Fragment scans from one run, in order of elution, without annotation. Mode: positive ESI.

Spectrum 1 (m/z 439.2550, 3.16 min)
#1 peak_mz=437.2531 rel=0.05
#2 peak_mz=283.0254 rel=0.04
#3 peak_mz=254.1476 rel=0.04
#4 peak_mz=247.0868 rel=0.05
#5 peak_mz=233.0795 rel=1.00
#6 peak_mz=210.1201 rel=0.06
#7 peak_mz=197.0140 rel=0.03
#8 peak_mz=189.1072 rel=0.04
#9 peak_mz=188.1037 rel=0.07
#10 peak_mz=177.1148 rel=0.11
#11 peak_mz=155.0997 rel=0.04
#12 peak_mz=144.0765 rel=0.04
#13 peak_mz=133.0859 rel=0.15
#14 peak_mz=89.0584 rel=0.24

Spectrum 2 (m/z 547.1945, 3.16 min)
#1 peak_mz=440.1252 rel=0.01
#2 peak_mz=421.1585 rel=0.01
#3 peak_mz=339.1111 rel=0.01
#4 peak_mz=338.1082 rel=0.17
#5 peak_mz=337.1049 rel=1.00
#6 peak_mz=337.0597 rel=0.04
#7 peak_mz=335.1841 rel=0.02
#8 peak_mz=234.0813 rel=0.01
#9 peak_mz=233.0801 rel=0.22
#10 peak_mz=181.0484 rel=0.03
#11 peak_mz=153.0528 rel=0.01
#12 peak_mz=115.9590 rel=0.01

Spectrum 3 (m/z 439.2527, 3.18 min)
#1 peak_mz=437.2495 rel=0.11
#2 peak_mz=437.2096 rel=0.07
#3 peak_mz=437.1485 rel=0.05
#4 peak_mz=336.0971 rel=0.05
#5 peak_mz=283.0228 rel=0.05
#6 peak_mz=233.0782 rel=1.00
#7 peak_mz=232.1307 rel=0.05
#8 peak_mz=210.1146 rel=0.07
#9 peak_mz=190.0571 rel=0.04
#10 peak_mz=188.1023 rel=0.16
#11 peak_mz=166.0924 rel=0.10
#12 peak_mz=144.0741 rel=0.05
#13 peak_mz=133.0846 rel=0.17
#14 peak_mz=89.0604 rel=0.13

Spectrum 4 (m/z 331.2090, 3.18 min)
#1 peak_mz=331.2090 rel=1.00
#2 peak_mz=329.1901 rel=0.10
#3 peak_mz=329.1101 rel=0.03
#4 peak_mz=301.1199 rel=0.07
#5 peak_mz=298.9562 rel=0.03
#6 peak_mz=255.1096 rel=0.04
#7 peak_mz=238.0802 rel=0.03
#8 peak_mz=233.0728 rel=0.03
#9 peak_mz=179.0061 rel=0.03
#10 peak_mz=150.0623 rel=0.08
#11 peak_mz=149.0592 rel=0.81
#12 peak_mz=116.0725 rel=0.05
#13 peak_mz=105.0342 rel=0.06
#14 peak_mz=95.0551 rel=0.03

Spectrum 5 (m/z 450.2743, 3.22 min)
#1 peak_mz=435.2478 rel=0.18
#2 peak_mz=413.1621 rel=0.16
#3 peak_mz=348.0921 rel=0.18
#4 peak_mz=234.0550 rel=0.14
#5 peak_mz=199.1264 rel=0.24
#6 peak_mz=177.1107 rel=0.56
#7 peak_mz=175.0923 rel=0.16
#8 peak_mz=161.0635 rel=0.16
#9 peak_mz=155.0996 rel=0.22
#10 peak_mz=137.0625 rel=0.18
#11 peak_mz=133.0874 rel=0.39
#12 peak_mz=102.0626 rel=0.23
#13 peak_mz=91.0673 rel=0.14
#14 peak_mz=89.0591 rel=1.00

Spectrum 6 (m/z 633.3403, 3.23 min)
#1 peak_mz=633.3395 rel=1.00
#2 peak_mz=631.8401 rel=0.10
#3 peak_mz=631.3286 rel=0.18
#4 peak_mz=630.8331 rel=0.20
#5 peak_mz=630.3354 rel=0.28
#6 peak_mz=623.3447 rel=0.06
#7 peak_mz=622.8583 rel=0.08
#8 peak_mz=622.3478 rel=0.22
#9 peak_mz=600.3497 rel=0.05
#10 peak_mz=233.0768 rel=0.05
#11 peak_mz=207.0556 rel=0.05
#12 peak_mz=181.0465 rel=0.08
#13 peak_mz=133.0852 rel=0.12
#14 peak_mz=89.0604 rel=0.09

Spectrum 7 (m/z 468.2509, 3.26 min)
#1 peak_mz=468.2518 rel=1.00
#2 peak_mz=466.2870 rel=0.16
#3 peak_mz=465.2372 rel=0.10
#4 peak_mz=345.1718 rel=0.13
#5 peak_mz=344.1703 rel=0.92
#6 peak_mz=343.1632 rel=0.11
#7 peak_mz=286.1624 rel=0.11
#8 peak_mz=285.1587 rel=0.22
#9 peak_mz=270.1349 rel=0.12
#10 peak_mz=269.1291 rel=0.15
#11 peak_mz=212.1274 rel=0.11
#12 peak_mz=211.1240 rel=0.15
#13 peak_mz=156.0751 rel=0.09
#14 peak_mz=155.0995 rel=0.08

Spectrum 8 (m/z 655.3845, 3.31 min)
#1 peak_mz=652.3369 rel=0.12
#2 peak_mz=644.3508 rel=0.10
#3 peak_mz=371.2262 rel=0.15
#4 peak_mz=349.1318 rel=0.10
#5 peak_mz=339.1089 rel=0.19
#6 peak_mz=338.1094 rel=0.66
#7 peak_mz=337.1057 rel=1.00
#8 peak_mz=245.1534 rel=0.11
#9 peak_mz=181.0537 rel=0.11
#10 peak_mz=177.1101 rel=0.09
#11 peak_mz=177.0605 rel=0.14
#12 peak_mz=151.0391 rel=0.09
#13 peak_mz=133.0859 rel=0.55
#14 peak_mz=89.0592 rel=0.41

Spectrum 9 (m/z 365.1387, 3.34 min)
#1 peak_mz=365.1361 rel=1.00
#2 peak_mz=363.2203 rel=0.02
#3 peak_mz=363.1765 rel=0.03
#4 peak_mz=356.1467 rel=0.01
#5 peak_mz=347.1814 rel=0.01
#6 peak_mz=345.1883 rel=0.02
#7 peak_mz=333.2161 rel=0.01
#8 peak_mz=292.2042 rel=0.01
#9 peak_mz=285.1246 rel=0.01
#10 peak_mz=251.1227 rel=0.01
#11 peak_mz=249.1311 rel=0.01
#12 peak_mz=215.0208 rel=0.02
#13 peak_mz=141.0881 rel=0.01
#14 peak_mz=109.1003 rel=0.01

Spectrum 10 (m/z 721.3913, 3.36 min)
#1 peak_mz=721.3932 rel=1.00
#2 peak_mz=719.4067 rel=0.15
#3 peak_mz=718.8988 rel=0.45
#4 peak_mz=718.3843 rel=0.61
#5 peak_mz=711.4053 rel=0.25
#6 peak_mz=710.9140 rel=0.22
#7 peak_mz=710.4014 rel=0.33
#8 peak_mz=474.2195 rel=0.12
#9 peak_mz=473.2108 rel=0.29
#10 peak_mz=472.2103 rel=0.34
#11 peak_mz=343.1643 rel=0.12
#12 peak_mz=261.1344 rel=0.12
#13 peak_mz=181.0505 rel=0.30
#14 peak_mz=89.0612 rel=0.27

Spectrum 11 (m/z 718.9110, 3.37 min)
#1 peak_mz=711.3985 rel=0.29
#2 peak_mz=710.8981 rel=0.29
#3 peak_mz=710.4037 rel=0.37
#4 peak_mz=707.9340 rel=0.36
#5 peak_mz=696.3841 rel=0.22
#6 peak_mz=481.2605 rel=0.32
#7 peak_mz=473.2127 rel=0.38
#8 peak_mz=472.2132 rel=1.00
#9 peak_mz=357.1519 rel=0.27
#10 peak_mz=343.1054 rel=0.24
#11 peak_mz=181.0479 rel=0.67
#12 peak_mz=177.1150 rel=0.40
#13 peak_mz=133.0872 rel=0.87
#14 peak_mz=89.0602 rel=0.49

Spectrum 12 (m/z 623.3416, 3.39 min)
#1 peak_mz=623.3458 rel=0.34
#2 peak_mz=592.3343 rel=0.27
#3 peak_mz=591.3201 rel=1.00
#4 peak_mz=469.2499 rel=0.24
#5 peak_mz=468.2517 rel=0.32
#6 peak_mz=467.2344 rel=0.72
#7 peak_mz=466.2379 rel=0.63
#8 peak_mz=438.1945 rel=0.15
#9 peak_mz=408.2296 rel=0.21
#10 peak_mz=345.1693 rel=0.21
#11 peak_mz=344.1747 rel=0.16
#12 peak_mz=343.1645 rel=0.20
#13 peak_mz=337.1107 rel=0.42
#14 peak_mz=213.1437 rel=0.12

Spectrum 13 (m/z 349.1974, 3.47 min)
#1 peak_mz=349.1976 rel=1.00
#2 peak_mz=347.1841 rel=0.14
#3 peak_mz=333.2028 rel=0.11
#4 peak_mz=315.1661 rel=0.08
#5 peak_mz=313.1674 rel=0.16
#6 peak_mz=303.1343 rel=0.19
#7 peak_mz=257.1285 rel=0.35
#8 peak_mz=250.0855 rel=0.09
#9 peak_mz=224.1273 rel=0.17
#10 peak_mz=212.1026 rel=0.09
#11 peak_mz=205.1350 rel=0.09
#12 peak_mz=185.0502 rel=0.10
#13 peak_mz=149.0580 rel=0.13
#14 peak_mz=109.0689 rel=0.08

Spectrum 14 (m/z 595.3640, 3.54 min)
#1 peak_mz=593.3339 rel=1.00
#2 peak_mz=592.3224 rel=0.24
#3 peak_mz=471.2680 rel=0.20
#4 peak_mz=470.2657 rel=0.76
#5 peak_mz=469.2580 rel=0.09
#6 peak_mz=468.2491 rel=0.13
#7 peak_mz=346.1839 rel=0.21
#8 peak_mz=345.1797 rel=0.84
#9 peak_mz=344.1711 rel=0.91
#10 peak_mz=343.1653 rel=0.59
#11 peak_mz=285.1593 rel=0.16
#12 peak_mz=271.1444 rel=0.08
#13 peak_mz=225.1385 rel=0.06
#14 peak_mz=166.0862 rel=0.10

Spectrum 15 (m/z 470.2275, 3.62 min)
#1 peak_mz=470.2263 rel=0.56
#2 peak_mz=468.2579 rel=0.08
#3 peak_mz=467.2019 rel=0.07
#4 peak_mz=453.6618 rel=0.09
#5 peak_mz=346.1419 rel=0.24
#6 peak_mz=345.1455 rel=1.00
#7 peak_mz=318.1659 rel=0.07
#8 peak_mz=311.1643 rel=0.09
#9 peak_mz=300.1572 rel=0.07
#10 peak_mz=291.0928 rel=0.08
#11 peak_mz=264.0743 rel=0.09
#12 peak_mz=261.1103 rel=0.15
#13 peak_mz=225.0745 rel=0.07
#14 peak_mz=179.1069 rel=0.07

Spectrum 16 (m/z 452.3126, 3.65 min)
#1 peak_mz=452.3080 rel=1.00
#2 peak_mz=449.2444 rel=0.18
#3 peak_mz=445.4983 rel=0.07
#4 peak_mz=421.7164 rel=0.07
#5 peak_mz=416.6955 rel=0.08
#6 peak_mz=406.3035 rel=0.11
#7 peak_mz=395.2099 rel=0.07
#8 peak_mz=377.6523 rel=0.07
#9 peak_mz=201.0429 rel=0.10
#10 peak_mz=187.1003 rel=0.07
#11 peak_mz=137.0644 rel=0.07
#12 peak_mz=125.0640 rel=0.08
#13 peak_mz=112.0876 rel=0.08
#14 peak_mz=110.0679 rel=0.07

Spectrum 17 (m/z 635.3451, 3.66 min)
#1 peak_mz=635.3405 rel=0.25
#2 peak_mz=593.3220 rel=0.19
#3 peak_mz=592.3162 rel=0.20
#4 peak_mz=591.3178 rel=0.15
#5 peak_mz=589.2944 rel=0.31
#6 peak_mz=511.2691 rel=0.24
#7 peak_mz=468.2501 rel=0.28
#8 peak_mz=465.2273 rel=0.23
#9 peak_mz=464.2199 rel=0.22
#10 peak_mz=388.1928 rel=0.25
#11 peak_mz=387.1871 rel=1.00
#12 peak_mz=358.1550 rel=0.21
#13 peak_mz=337.1153 rel=0.19
#14 peak_mz=299.1344 rel=0.19

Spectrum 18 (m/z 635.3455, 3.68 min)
#1 peak_mz=591.3193 rel=0.22
#2 peak_mz=590.3030 rel=0.12
#3 peak_mz=589.3053 rel=0.17
#4 peak_mz=513.2832 rel=0.18
#5 peak_mz=512.2688 rel=0.17
#6 peak_mz=466.2368 rel=0.46
#7 peak_mz=465.2257 rel=0.13
#8 peak_mz=464.2214 rel=0.21
#9 peak_mz=388.1945 rel=0.11
#10 peak_mz=387.1930 rel=1.00
#11 peak_mz=359.1594 rel=0.22
#12 peak_mz=358.1509 rel=0.27
#13 peak_mz=337.1018 rel=0.12
#14 peak_mz=299.1389 rel=0.25

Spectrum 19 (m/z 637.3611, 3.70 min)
#1 peak_mz=635.3552 rel=0.25
#2 peak_mz=592.3152 rel=0.32
#3 peak_mz=591.3154 rel=0.96
#4 peak_mz=590.3141 rel=0.41
#5 peak_mz=589.2996 rel=0.38
#6 peak_mz=511.2653 rel=0.31
#7 peak_mz=468.2481 rel=0.20
#8 peak_mz=467.2346 rel=0.27
#9 peak_mz=466.2346 rel=0.71
#10 peak_mz=465.2249 rel=0.32
#11 peak_mz=388.1897 rel=0.35
#12 peak_mz=387.1924 rel=1.00
#13 peak_mz=359.1584 rel=0.20
#14 peak_mz=346.1906 rel=0.25

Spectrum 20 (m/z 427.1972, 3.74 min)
#1 peak_mz=427.1952 rel=1.00
#2 peak_mz=425.2500 rel=0.13
#3 peak_mz=425.2054 rel=0.35
#4 peak_mz=365.1208 rel=0.10
#5 peak_mz=325.1278 rel=0.09
#6 peak_mz=309.2216 rel=0.13
#7 peak_mz=304.1048 rel=0.10
#8 peak_mz=283.1312 rel=0.11
#9 peak_mz=209.0742 rel=0.15
#10 peak_mz=165.0939 rel=0.09
#11 peak_mz=165.0649 rel=0.10
#12 peak_mz=149.0234 rel=0.09
#13 peak_mz=124.0743 rel=0.14
#14 peak_mz=95.0760 rel=0.09

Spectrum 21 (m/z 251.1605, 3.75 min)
#1 peak_mz=251.1598 rel=1.00
#2 peak_mz=249.1432 rel=0.09
#3 peak_mz=211.0772 rel=0.07
#4 peak_mz=208.1765 rel=0.07
#5 peak_mz=195.2196 rel=0.10
#6 peak_mz=175.0730 rel=0.07
#7 peak_mz=153.0572 rel=0.09
#8 peak_mz=151.0711 rel=0.08
#9 peak_mz=136.1135 rel=0.10
#10 peak_mz=119.0365 rel=0.07
#11 peak_mz=117.9986 rel=0.10
#12 peak_mz=109.1018 rel=0.09
#13 peak_mz=105.0687 rel=0.10
#14 peak_mz=80.9451 rel=0.07

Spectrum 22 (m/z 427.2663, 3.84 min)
#1 peak_mz=427.2654 rel=1.00
#2 peak_mz=425.2185 rel=0.10
#3 peak_mz=409.2176 rel=0.12
#4 peak_mz=389.1563 rel=0.09
#5 peak_mz=383.2240 rel=0.11
#6 peak_mz=366.1114 rel=0.14
#7 peak_mz=360.1161 rel=0.11
#8 peak_mz=329.1190 rel=0.09
#9 peak_mz=319.1109 rel=0.12
#10 peak_mz=310.0212 rel=0.09
#11 peak_mz=248.8414 rel=0.09
#12 peak_mz=206.0783 rel=0.09
#13 peak_mz=162.0899 rel=0.09
#14 peak_mz=161.0991 rel=0.11

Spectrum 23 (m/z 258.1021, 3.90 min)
#1 peak_mz=258.1022 rel=1.00
#2 peak_mz=240.1268 rel=0.04
#3 peak_mz=233.0312 rel=0.05
#4 peak_mz=231.9556 rel=0.03
#5 peak_mz=215.0225 rel=0.40
#6 peak_mz=209.0684 rel=0.03
#7 peak_mz=197.0126 rel=0.15
#8 peak_mz=179.0006 rel=0.04
#9 peak_mz=164.0806 rel=0.19
#10 peak_mz=163.0760 rel=0.32
#11 peak_mz=117.0935 rel=0.03
#12 peak_mz=106.0396 rel=0.07
#13 peak_mz=105.0346 rel=0.33
#14 peak_mz=98.9854 rel=0.03

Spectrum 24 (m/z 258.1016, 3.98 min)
#1 peak_mz=258.1028 rel=1.00
#2 peak_mz=240.1327 rel=0.08
#3 peak_mz=216.0249 rel=0.05
#4 peak_mz=215.0249 rel=0.46
#5 peak_mz=206.0891 rel=0.10
#6 peak_mz=197.0834 rel=0.26
#7 peak_mz=197.0119 rel=0.32
#8 peak_mz=179.0020 rel=0.19
#9 peak_mz=164.0803 rel=0.26
#10 peak_mz=163.0764 rel=0.20
#11 peak_mz=160.9901 rel=0.09
#12 peak_mz=145.0692 rel=0.09
#13 peak_mz=117.0894 rel=0.08
#14 peak_mz=105.0338 rel=0.25

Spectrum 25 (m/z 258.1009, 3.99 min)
#1 peak_mz=258.1033 rel=1.00
#2 peak_mz=240.1313 rel=0.46
#3 peak_mz=240.1045 rel=0.19
#4 peak_mz=215.0230 rel=0.32
#5 peak_mz=206.0883 rel=0.17
#6 peak_mz=197.0164 rel=0.61
#7 peak_mz=179.0012 rel=0.41
#8 peak_mz=163.0748 rel=0.64
#9 peak_mz=160.9921 rel=0.18
#10 peak_mz=154.0767 rel=0.28
#11 peak_mz=145.0449 rel=0.22
#12 peak_mz=141.0908 rel=0.18
#13 peak_mz=123.0415 rel=0.26
#14 peak_mz=117.0920 rel=0.26

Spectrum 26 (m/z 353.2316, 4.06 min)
#1 peak_mz=353.2291 rel=1.00
#2 peak_mz=351.2082 rel=0.06
#3 peak_mz=351.1693 rel=0.03
#4 peak_mz=331.0173 rel=0.03
#5 peak_mz=329.1291 rel=0.03
#6 peak_mz=293.1516 rel=0.03
#7 peak_mz=279.1556 rel=0.03
#8 peak_mz=247.1056 rel=0.03
#9 peak_mz=227.1310 rel=0.06
#10 peak_mz=224.1042 rel=0.03
#11 peak_mz=215.0177 rel=0.04
#12 peak_mz=175.0822 rel=0.03
#13 peak_mz=169.1017 rel=0.03
#14 peak_mz=133.0861 rel=0.03

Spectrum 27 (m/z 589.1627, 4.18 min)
#1 peak_mz=589.1677 rel=1.00
#2 peak_mz=530.1529 rel=0.14
#3 peak_mz=472.1478 rel=0.09
#4 peak_mz=471.1417 rel=0.29
#5 peak_mz=414.2075 rel=0.09
#6 peak_mz=389.1563 rel=0.15
#7 peak_mz=365.1394 rel=0.08
#8 peak_mz=343.1618 rel=0.13
#9 peak_mz=337.1039 rel=0.13
#10 peak_mz=331.0125 rel=0.08
#11 peak_mz=275.1104 rel=0.10
#12 peak_mz=235.1201 rel=0.08
#13 peak_mz=200.1616 rel=0.08
#14 peak_mz=133.9926 rel=0.08

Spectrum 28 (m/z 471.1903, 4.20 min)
#1 peak_mz=471.1890 rel=1.00
#2 peak_mz=469.3218 rel=0.07
#3 peak_mz=468.2332 rel=0.07
#4 peak_mz=301.0955 rel=0.19
#5 peak_mz=300.7665 rel=0.06
#6 peak_mz=263.0798 rel=0.19
#7 peak_mz=261.1135 rel=0.11
#8 peak_mz=249.0863 rel=0.06
#9 peak_mz=246.0760 rel=0.06
#10 peak_mz=245.0708 rel=0.31
#11 peak_mz=233.0788 rel=0.11
#12 peak_mz=227.0605 rel=0.20
#13 peak_mz=167.0691 rel=0.06
#14 peak_mz=121.0628 rel=0.06

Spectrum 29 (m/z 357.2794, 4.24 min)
#1 peak_mz=357.2834 rel=1.00
#2 peak_mz=355.2799 rel=0.27
#3 peak_mz=303.2358 rel=0.09
#4 peak_mz=262.1916 rel=0.10
#5 peak_mz=261.1798 rel=0.14
#6 peak_mz=261.1096 rel=0.10
#7 peak_mz=243.1684 rel=0.10
#8 peak_mz=238.1791 rel=0.09
#9 peak_mz=215.1807 rel=0.11
#10 peak_mz=202.1053 rel=0.10
#11 peak_mz=175.1516 rel=0.13
#12 peak_mz=163.0768 rel=0.26
#13 peak_mz=149.0636 rel=0.11
#14 peak_mz=105.0335 rel=0.10

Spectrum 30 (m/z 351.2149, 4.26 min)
#1 peak_mz=351.2128 rel=1.00
#2 peak_mz=349.1683 rel=0.06
#3 peak_mz=344.1658 rel=0.04
#4 peak_mz=281.1387 rel=0.05
#5 peak_mz=281.1062 rel=0.05
#6 peak_mz=261.0594 rel=0.05
#7 peak_mz=228.0346 rel=0.05
#8 peak_mz=227.0631 rel=0.06
#9 peak_mz=216.1140 rel=0.05
#10 peak_mz=196.0817 rel=0.05
#11 peak_mz=158.8838 rel=0.07
#12 peak_mz=148.0813 rel=0.05
#13 peak_mz=127.0423 rel=0.05
#14 peak_mz=116.1074 rel=0.04

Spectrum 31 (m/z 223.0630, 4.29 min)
#1 peak_mz=223.0622 rel=1.00
#2 peak_mz=209.0113 rel=0.10
#3 peak_mz=207.9240 rel=0.19
#4 peak_mz=207.0335 rel=0.23
#5 peak_mz=200.9750 rel=0.12
#6 peak_mz=197.0151 rel=0.17
#7 peak_mz=193.1859 rel=0.23
#8 peak_mz=185.0436 rel=0.13
#9 peak_mz=163.1133 rel=0.09
#10 peak_mz=149.0639 rel=0.13
#11 peak_mz=141.9585 rel=0.10
#12 peak_mz=109.0998 rel=0.10
#13 peak_mz=85.1007 rel=0.15
#14 peak_mz=79.0532 rel=0.10

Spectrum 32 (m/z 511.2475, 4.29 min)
#1 peak_mz=511.2514 rel=1.00
#2 peak_mz=509.2753 rel=0.12
#3 peak_mz=508.2669 rel=0.06
#4 peak_mz=499.2396 rel=0.06
#5 peak_mz=491.5435 rel=0.05
#6 peak_mz=484.7455 rel=0.05
#7 peak_mz=369.0093 rel=0.04
#8 peak_mz=351.2624 rel=0.04
#9 peak_mz=343.0735 rel=0.05
#10 peak_mz=337.1012 rel=0.06
#11 peak_mz=297.1541 rel=0.08
#12 peak_mz=295.1041 rel=0.08
#13 peak_mz=251.1559 rel=0.05
#14 peak_mz=119.0862 rel=0.06

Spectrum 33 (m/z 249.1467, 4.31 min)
#1 peak_mz=249.1476 rel=1.00
#2 peak_mz=237.0557 rel=0.12
#3 peak_mz=227.1309 rel=0.06
#4 peak_mz=221.0721 rel=0.07
#5 peak_mz=215.0230 rel=0.07
#6 peak_mz=207.9465 rel=0.07
#7 peak_mz=179.1001 rel=0.05
#8 peak_mz=178.9975 rel=0.08
#9 peak_mz=172.9953 rel=0.05
#10 peak_mz=161.0097 rel=0.07
#11 peak_mz=149.0928 rel=0.06
#12 peak_mz=143.1089 rel=0.07
#13 peak_mz=142.9823 rel=0.06
#14 peak_mz=105.0378 rel=0.06

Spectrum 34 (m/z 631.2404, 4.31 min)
#1 peak_mz=631.2393 rel=0.33
#2 peak_mz=509.1691 rel=0.06
#3 peak_mz=483.2679 rel=0.05
#4 peak_mz=373.2000 rel=0.06
#5 peak_mz=347.1688 rel=0.06
#6 peak_mz=346.1479 rel=0.20
#7 peak_mz=345.1440 rel=1.00
#8 peak_mz=337.1090 rel=0.10
#9 peak_mz=270.1331 rel=0.05
#10 peak_mz=269.1001 rel=0.08
#11 peak_mz=241.1014 rel=0.08
#12 peak_mz=227.0826 rel=0.08
#13 peak_mz=213.1036 rel=0.06
#14 peak_mz=180.1066 rel=0.09

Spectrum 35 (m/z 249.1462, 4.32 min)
#1 peak_mz=249.1459 rel=1.00
#2 peak_mz=225.1462 rel=0.07
#3 peak_mz=215.0206 rel=0.05
#4 peak_mz=211.1188 rel=0.09
#5 peak_mz=197.9717 rel=0.06
#6 peak_mz=176.0751 rel=0.06
#7 peak_mz=171.0714 rel=0.08
#8 peak_mz=162.1280 rel=0.05
#9 peak_mz=143.0917 rel=0.06
#10 peak_mz=137.0921 rel=0.07
#11 peak_mz=135.0836 rel=0.06
#12 peak_mz=119.0888 rel=0.08
#13 peak_mz=99.0301 rel=0.11

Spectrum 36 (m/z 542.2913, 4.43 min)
#1 peak_mz=542.2948 rel=0.37
#2 peak_mz=540.3246 rel=0.12
#3 peak_mz=540.2817 rel=0.07
#4 peak_mz=371.0972 rel=0.08
#5 peak_mz=355.1633 rel=0.08
#6 peak_mz=337.1034 rel=0.15
#7 peak_mz=302.1331 rel=0.07
#8 peak_mz=297.9237 rel=0.07
#9 peak_mz=227.1277 rel=0.06
#10 peak_mz=175.0998 rel=0.11
#11 peak_mz=169.0832 rel=0.10
#12 peak_mz=162.1121 rel=1.00
#13 peak_mz=155.1066 rel=0.06
#14 peak_mz=137.1283 rel=0.09

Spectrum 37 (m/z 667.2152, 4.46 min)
#1 peak_mz=567.2350 rel=0.01
#2 peak_mz=355.1096 rel=0.04
#3 peak_mz=354.0985 rel=0.20
#4 peak_mz=353.1003 rel=1.00
#5 peak_mz=352.9916 rel=0.01
#6 peak_mz=352.8571 rel=0.01
#7 peak_mz=344.9774 rel=0.02
#8 peak_mz=339.1169 rel=0.02
#9 peak_mz=338.1086 rel=0.19
#10 peak_mz=337.2054 rel=0.02
#11 peak_mz=337.1035 rel=0.48
#12 peak_mz=335.1820 rel=0.02
#13 peak_mz=309.2033 rel=0.01
#14 peak_mz=307.1939 rel=0.01

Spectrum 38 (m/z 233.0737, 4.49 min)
#1 peak_mz=233.0772 rel=1.00
#2 peak_mz=223.0459 rel=0.04
#3 peak_mz=215.1441 rel=0.04
#4 peak_mz=215.0191 rel=0.02
#5 peak_mz=209.0405 rel=0.03
#6 peak_mz=200.1082 rel=0.05
#7 peak_mz=197.0131 rel=0.07
#8 peak_mz=164.9828 rel=0.04
#9 peak_mz=149.0909 rel=0.02
#10 peak_mz=141.0985 rel=0.03
#11 peak_mz=121.0284 rel=0.04
#12 peak_mz=105.0333 rel=0.10
#13 peak_mz=93.0701 rel=0.03
#14 peak_mz=81.0714 rel=0.03

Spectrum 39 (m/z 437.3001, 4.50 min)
#1 peak_mz=437.3036 rel=0.62
#2 peak_mz=435.2710 rel=1.00
#3 peak_mz=435.1927 rel=0.16
#4 peak_mz=419.3035 rel=0.10
#5 peak_mz=417.2657 rel=0.09
#6 peak_mz=353.2042 rel=0.07
#7 peak_mz=337.1072 rel=0.10
#8 peak_mz=326.6710 rel=0.09
#9 peak_mz=276.1957 rel=0.12
#10 peak_mz=268.2104 rel=0.10
#11 peak_mz=267.2088 rel=0.17
#12 peak_mz=209.1187 rel=0.10
#13 peak_mz=204.1730 rel=0.11
#14 peak_mz=101.0205 rel=0.07

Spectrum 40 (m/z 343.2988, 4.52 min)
#1 peak_mz=341.1621 rel=0.04
#2 peak_mz=289.1829 rel=0.06
#3 peak_mz=278.0772 rel=0.05
#4 peak_mz=271.0899 rel=0.05
#5 peak_mz=241.2363 rel=0.15
#6 peak_mz=240.2316 rel=0.92
#7 peak_mz=231.1222 rel=0.05
#8 peak_mz=184.9598 rel=0.05
#9 peak_mz=179.0716 rel=0.06
#10 peak_mz=164.0752 rel=0.09
#11 peak_mz=163.0757 rel=1.00
#12 peak_mz=150.0553 rel=0.05
#13 peak_mz=137.0911 rel=0.04
#14 peak_mz=105.0329 rel=0.14

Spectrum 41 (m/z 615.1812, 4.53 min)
#1 peak_mz=615.1847 rel=1.00
#2 peak_mz=613.3743 rel=0.09
#3 peak_mz=613.2903 rel=0.18
#4 peak_mz=584.2976 rel=0.09
#5 peak_mz=557.1661 rel=0.08
#6 peak_mz=556.1697 rel=0.18
#7 peak_mz=497.1607 rel=0.25
#8 peak_mz=496.1455 rel=0.08
#9 peak_mz=415.2549 rel=0.08
#10 peak_mz=388.2334 rel=0.08
#11 peak_mz=337.0996 rel=0.12
#12 peak_mz=247.1335 rel=0.09
#13 peak_mz=153.0970 rel=0.09
#14 peak_mz=151.1149 rel=0.11

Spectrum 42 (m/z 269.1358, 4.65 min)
#1 peak_mz=269.1329 rel=1.00
#2 peak_mz=257.0779 rel=0.10
#3 peak_mz=256.1080 rel=0.07
#4 peak_mz=253.1718 rel=0.06
#5 peak_mz=251.2021 rel=0.10
#6 peak_mz=238.1512 rel=0.08
#7 peak_mz=237.0205 rel=0.06
#8 peak_mz=233.1503 rel=0.06
#9 peak_mz=215.0237 rel=0.07
#10 peak_mz=197.0243 rel=0.06
#11 peak_mz=151.1183 rel=0.09
#12 peak_mz=132.0081 rel=0.06
#13 peak_mz=113.1004 rel=0.15
#14 peak_mz=111.0752 rel=0.05

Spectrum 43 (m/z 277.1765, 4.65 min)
#1 peak_mz=277.1794 rel=1.00
#2 peak_mz=270.9236 rel=0.07
#3 peak_mz=268.1494 rel=0.09
#4 peak_mz=267.1329 rel=0.06
#5 peak_mz=262.0016 rel=0.06
#6 peak_mz=247.0988 rel=0.08
#7 peak_mz=240.1246 rel=0.10
#8 peak_mz=236.0713 rel=0.07
#9 peak_mz=215.0886 rel=0.06
#10 peak_mz=203.0666 rel=0.10
#11 peak_mz=183.0712 rel=0.06
#12 peak_mz=105.0292 rel=0.07
#13 peak_mz=81.0646 rel=0.07
#14 peak_mz=80.0573 rel=0.05

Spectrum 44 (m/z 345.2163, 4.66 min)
#1 peak_mz=345.2212 rel=1.00
#2 peak_mz=286.1963 rel=0.08
#3 peak_mz=285.1970 rel=0.34
#4 peak_mz=284.2009 rel=0.22
#5 peak_mz=219.0794 rel=0.07
#6 peak_mz=185.0717 rel=0.10
#7 peak_mz=184.0724 rel=0.10
#8 peak_mz=164.0785 rel=0.10
#9 peak_mz=163.0734 rel=0.74
#10 peak_mz=161.0700 rel=0.21
#11 peak_mz=147.0543 rel=0.27
#12 peak_mz=141.0915 rel=0.07
#13 peak_mz=106.0373 rel=0.07
#14 peak_mz=105.0333 rel=0.35

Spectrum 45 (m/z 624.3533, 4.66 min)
#1 peak_mz=624.3521 rel=1.00
#2 peak_mz=622.0195 rel=0.23
#3 peak_mz=621.3896 rel=0.16
#4 peak_mz=621.3524 rel=0.15
#5 peak_mz=589.3028 rel=0.12
#6 peak_mz=465.2224 rel=0.13
#7 peak_mz=365.1360 rel=0.17
#8 peak_mz=338.1115 rel=0.16
#9 peak_mz=337.1035 rel=0.41
#10 peak_mz=245.0736 rel=0.11
#11 peak_mz=241.0900 rel=0.12
#12 peak_mz=199.1180 rel=0.11
#13 peak_mz=173.0954 rel=0.14
#14 peak_mz=149.0592 rel=0.24

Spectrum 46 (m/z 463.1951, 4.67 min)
#1 peak_mz=463.1917 rel=1.00
#2 peak_mz=461.2926 rel=0.06
#3 peak_mz=460.8135 rel=0.08
#4 peak_mz=445.3383 rel=0.06
#5 peak_mz=406.2080 rel=0.06
#6 peak_mz=347.1101 rel=0.05
#7 peak_mz=335.9232 rel=0.06
#8 peak_mz=325.0796 rel=0.06
#9 peak_mz=322.1475 rel=0.06
#10 peak_mz=255.1633 rel=0.07
#11 peak_mz=243.0771 rel=0.05
#12 peak_mz=159.1143 rel=0.06
#13 peak_mz=153.0799 rel=0.05
#14 peak_mz=143.9518 rel=0.07

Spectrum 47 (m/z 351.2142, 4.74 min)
#1 peak_mz=351.2150 rel=1.00
#2 peak_mz=349.1960 rel=0.11
#3 peak_mz=340.6866 rel=0.07
#4 peak_mz=333.2046 rel=0.07
#5 peak_mz=313.0993 rel=0.07
#6 peak_mz=302.9685 rel=0.07
#7 peak_mz=300.1689 rel=0.07
#8 peak_mz=273.9931 rel=0.07
#9 peak_mz=257.0160 rel=0.08
#10 peak_mz=221.0972 rel=0.07
#11 peak_mz=195.1012 rel=0.15
#12 peak_mz=179.1826 rel=0.09
#13 peak_mz=113.0225 rel=0.08
#14 peak_mz=107.0846 rel=0.13

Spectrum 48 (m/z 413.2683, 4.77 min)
#1 peak_mz=413.2698 rel=1.00
#2 peak_mz=411.2715 rel=0.20
#3 peak_mz=411.2290 rel=0.11
#4 peak_mz=347.2715 rel=0.08
#5 peak_mz=313.0038 rel=0.08
#6 peak_mz=285.0683 rel=0.08
#7 peak_mz=271.2274 rel=0.14
#8 peak_mz=269.1111 rel=0.08
#9 peak_mz=224.1525 rel=0.11
#10 peak_mz=185.0473 rel=0.08
#11 peak_mz=175.1062 rel=0.11
#12 peak_mz=145.1030 rel=0.08
#13 peak_mz=125.0011 rel=0.11
#14 peak_mz=123.0419 rel=0.07

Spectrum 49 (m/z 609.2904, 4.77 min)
#1 peak_mz=609.2872 rel=1.00
#2 peak_mz=607.3176 rel=0.14
#3 peak_mz=572.3322 rel=0.06
#4 peak_mz=571.3016 rel=0.07
#5 peak_mz=569.8716 rel=0.07
#6 peak_mz=562.3100 rel=0.06
#7 peak_mz=435.2090 rel=0.06
#8 peak_mz=423.1954 rel=0.16
#9 peak_mz=421.1813 rel=0.10
#10 peak_mz=377.2318 rel=0.07
#11 peak_mz=267.1627 rel=0.06
#12 peak_mz=267.1223 rel=0.06
#13 peak_mz=215.1817 rel=0.06
#14 peak_mz=149.0155 rel=0.05

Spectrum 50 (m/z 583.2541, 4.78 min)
#1 peak_mz=583.2562 rel=1.00
#2 peak_mz=581.3254 rel=0.19
#3 peak_mz=580.3467 rel=0.06
#4 peak_mz=568.2351 rel=0.08
#5 peak_mz=509.2241 rel=0.11
#6 peak_mz=496.2063 rel=0.09
#7 peak_mz=495.2055 rel=0.10
#8 peak_mz=434.1964 rel=0.07
#9 peak_mz=343.1281 rel=0.25
#10 peak_mz=338.1028 rel=0.10
#11 peak_mz=337.1079 rel=0.13
#12 peak_mz=251.1165 rel=0.09
#13 peak_mz=183.1366 rel=0.06
#14 peak_mz=83.0501 rel=0.07

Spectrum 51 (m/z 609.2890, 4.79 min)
#1 peak_mz=609.2939 rel=1.00
#2 peak_mz=607.3550 rel=0.14
#3 peak_mz=607.2951 rel=0.15
#4 peak_mz=577.6188 rel=0.21
#5 peak_mz=389.2245 rel=0.10
#6 peak_mz=365.1320 rel=0.17
#7 peak_mz=337.2272 rel=0.15
#8 peak_mz=337.1070 rel=0.17
#9 peak_mz=327.1599 rel=0.11
#10 peak_mz=312.0992 rel=0.11
#11 peak_mz=227.1260 rel=0.11
#12 peak_mz=209.0736 rel=0.16
#13 peak_mz=189.1057 rel=0.11
#14 peak_mz=142.9514 rel=0.10

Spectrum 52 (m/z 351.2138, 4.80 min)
#1 peak_mz=351.2139 rel=1.00
#2 peak_mz=349.1980 rel=0.35
#3 peak_mz=332.1531 rel=0.08
#4 peak_mz=327.7608 rel=0.06
#5 peak_mz=324.1707 rel=0.08
#6 peak_mz=291.1886 rel=0.11
#7 peak_mz=264.9335 rel=0.06
#8 peak_mz=263.0707 rel=0.05
#9 peak_mz=242.0518 rel=0.06
#10 peak_mz=233.0823 rel=0.08
#11 peak_mz=194.0797 rel=0.05
#12 peak_mz=149.0889 rel=0.07
#13 peak_mz=121.1000 rel=0.08
#14 peak_mz=99.9875 rel=0.05

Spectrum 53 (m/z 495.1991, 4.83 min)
#1 peak_mz=495.1933 rel=1.00
#2 peak_mz=493.3100 rel=0.15
#3 peak_mz=493.2741 rel=0.27
#4 peak_mz=459.1814 rel=0.12
#5 peak_mz=447.1881 rel=0.11
#6 peak_mz=364.1726 rel=0.10
#7 peak_mz=327.2123 rel=0.10
#8 peak_mz=314.1919 rel=0.10
#9 peak_mz=309.2142 rel=0.10
#10 peak_mz=174.1017 rel=0.10
#11 peak_mz=165.0889 rel=0.10
#12 peak_mz=143.0925 rel=0.10
#13 peak_mz=137.0944 rel=0.09
#14 peak_mz=109.1087 rel=0.11

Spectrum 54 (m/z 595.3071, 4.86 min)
#1 peak_mz=595.3090 rel=1.00
#2 peak_mz=593.3333 rel=0.15
#3 peak_mz=593.2840 rel=0.07
#4 peak_mz=592.4222 rel=0.09
#5 peak_mz=592.3633 rel=0.10
#6 peak_mz=377.1953 rel=0.06
#7 peak_mz=337.1024 rel=0.13
#8 peak_mz=279.1519 rel=0.13
#9 peak_mz=249.1013 rel=0.05
#10 peak_mz=228.1295 rel=0.07
#11 peak_mz=227.1281 rel=0.06
#12 peak_mz=183.1003 rel=0.05
#13 peak_mz=125.0960 rel=0.05
#14 peak_mz=117.0907 rel=0.12

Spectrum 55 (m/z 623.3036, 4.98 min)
#1 peak_mz=623.3062 rel=1.00
#2 peak_mz=621.4179 rel=0.51
#3 peak_mz=621.3734 rel=0.17
#4 peak_mz=621.3221 rel=0.10
#5 peak_mz=621.2608 rel=0.09
#6 peak_mz=437.2173 rel=0.20
#7 peak_mz=415.9850 rel=0.09
#8 peak_mz=380.1190 rel=0.09
#9 peak_mz=379.1206 rel=0.09
#10 peak_mz=337.1113 rel=0.09
#11 peak_mz=246.9209 rel=0.09
#12 peak_mz=233.0804 rel=0.09
#13 peak_mz=209.0779 rel=0.13
#14 peak_mz=129.0449 rel=0.11

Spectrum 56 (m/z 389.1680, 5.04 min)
#1 peak_mz=389.1738 rel=0.21
#2 peak_mz=373.2750 rel=0.12
#3 peak_mz=372.2652 rel=0.10
#4 peak_mz=371.2563 rel=1.00
#5 peak_mz=355.2629 rel=0.21
#6 peak_mz=353.2473 rel=0.24
#7 peak_mz=335.2406 rel=0.09
#8 peak_mz=326.2594 rel=0.12
#9 peak_mz=325.2544 rel=0.55
#10 peak_mz=225.1637 rel=0.08
#11 peak_mz=213.1629 rel=0.09
#12 peak_mz=185.1325 rel=0.08
#13 peak_mz=147.1142 rel=0.15
#14 peak_mz=145.0996 rel=0.13

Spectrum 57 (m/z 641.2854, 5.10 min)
#1 peak_mz=641.2894 rel=1.00
#2 peak_mz=639.3400 rel=0.18
#3 peak_mz=479.3736 rel=0.12
#4 peak_mz=471.1888 rel=0.20
#5 peak_mz=454.1286 rel=0.10
#6 peak_mz=453.1824 rel=0.34
#7 peak_mz=415.2499 rel=0.12
#8 peak_mz=338.1115 rel=0.22
#9 peak_mz=337.1057 rel=0.20
#10 peak_mz=285.1926 rel=0.12
#11 peak_mz=269.2287 rel=0.10
#12 peak_mz=245.0705 rel=0.38
#13 peak_mz=227.1280 rel=0.38
#14 peak_mz=227.0605 rel=0.24

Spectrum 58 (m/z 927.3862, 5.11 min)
#1 peak_mz=927.3869 rel=1.00
#2 peak_mz=924.0156 rel=0.15
#3 peak_mz=923.0219 rel=0.37
#4 peak_mz=868.3750 rel=0.15
#5 peak_mz=867.3715 rel=0.27
#6 peak_mz=807.3538 rel=0.06
#7 peak_mz=790.9976 rel=0.07
#8 peak_mz=628.2808 rel=0.06
#9 peak_mz=627.2727 rel=0.09
#10 peak_mz=447.2151 rel=0.06
#11 peak_mz=425.2393 rel=0.07
#12 peak_mz=305.1874 rel=0.10
#13 peak_mz=155.0871 rel=0.08
#14 peak_mz=135.0856 rel=0.06

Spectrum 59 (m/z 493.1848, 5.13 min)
#1 peak_mz=493.1834 rel=1.00
#2 peak_mz=491.3780 rel=0.11
#3 peak_mz=491.3414 rel=0.12
#4 peak_mz=491.3017 rel=0.35
#5 peak_mz=491.2251 rel=0.13
#6 peak_mz=477.3244 rel=0.12
#7 peak_mz=473.2915 rel=0.13
#8 peak_mz=472.7205 rel=0.14
#9 peak_mz=340.1063 rel=0.11
#10 peak_mz=314.2719 rel=0.12
#11 peak_mz=273.1853 rel=0.12
#12 peak_mz=255.1467 rel=0.13
#13 peak_mz=243.1517 rel=0.12
#14 peak_mz=163.0821 rel=0.13

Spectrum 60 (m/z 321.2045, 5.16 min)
#1 peak_mz=321.2014 rel=1.00
#2 peak_mz=319.3018 rel=0.16
#3 peak_mz=276.1374 rel=0.08
#4 peak_mz=263.0932 rel=0.09
#5 peak_mz=259.1698 rel=0.08
#6 peak_mz=259.1177 rel=0.08
#7 peak_mz=234.1025 rel=0.09
#8 peak_mz=215.1603 rel=0.09
#9 peak_mz=176.0817 rel=0.11
#10 peak_mz=159.1206 rel=0.08
#11 peak_mz=133.0646 rel=0.11
#12 peak_mz=119.0833 rel=0.08
#13 peak_mz=107.0696 rel=0.08
#14 peak_mz=107.0498 rel=0.08

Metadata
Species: Homo sapiens
Instrument: maXis
Material: feces
Study: Danone fermentation study
MassIVE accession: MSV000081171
